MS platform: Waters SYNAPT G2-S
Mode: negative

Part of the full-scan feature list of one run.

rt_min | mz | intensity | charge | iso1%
0.40 | 452.875 | 3.6e2 | - | -
0.42 | 760.816 | 3.6e2 | - | -
0.42 | 716.807 | 3.5e2 | - | -
0.42 | 514.853 | 2.9e2 | - | -
0.42 | 732.779 | 2.6e2 | - | -
0.42 | 300.903 | 2.5e2 | - | -
0.44 | 460.836 | 3.5e2 | - | -
0.44 | 566.809 | 3.0e2 | - | -
0.44 | 311.934 | 2.9e2 | - | -
0.44 | 190.929 | 2.6e2 | - | -
0.44 | 570.880 | 2.5e2 | - | -
0.44 | 768.764 | 2.4e2 | - | -
0.44 | 738.835 | 2.4e2 | - | -
0.45 | 588.856 | 3.9e2 | - | -
0.45 | 520.865 | 3.8e2 | - | -
0.45 | 458.874 | 3.6e2 | - | -
0.45 | 700.814 | 3.6e2 | - | -
0.45 | 224.998 | 2.8e2 | - | -
0.47 | 502.893 | 4.8e2 | - | -
0.47 | 242.874 | 4.2e2 | - | -
0.47 | 548.834 | 4.0e2 | - | -
0.47 | 838.757 | 3.5e2 | - | -
0.47 | 238.871 | 2.9e2 | - | -
0.47 | 507.809 | 2.4e2 | - | -
0.47 | 1048.730 | 2.4e2 | - | -
0.49 | 746.784 | 3.1e2 | - | -
0.49 | 384.877 | 2.9e2 | - | -
0.49 | 211.907 | 2.9e2 | - | -
0.49 | 290.890 | 2.9e2 | - | -
0.49 | 696.829 | 2.7e2 | - | -
0.51 | 792.857 | 4.8e2 | - | -
0.51 | 912.761 | 3.3e2 | - | -
0.51 | 828.806 | 3.1e2 | - | -
0.51 | 702.783 | 2.7e2 | - | -
0.51 | 316.887 | 2.5e2 | - | -
0.51 | 816.774 | 2.4e2 | - | -
0.52 | 397.859 | 3.4e2 | - | -
0.52 | 543.821 | 2.6e2 | - | -
0.54 | 611.810 | 3.1e2 | - | -
0.54 | 610.806 | 2.8e2 | - | -
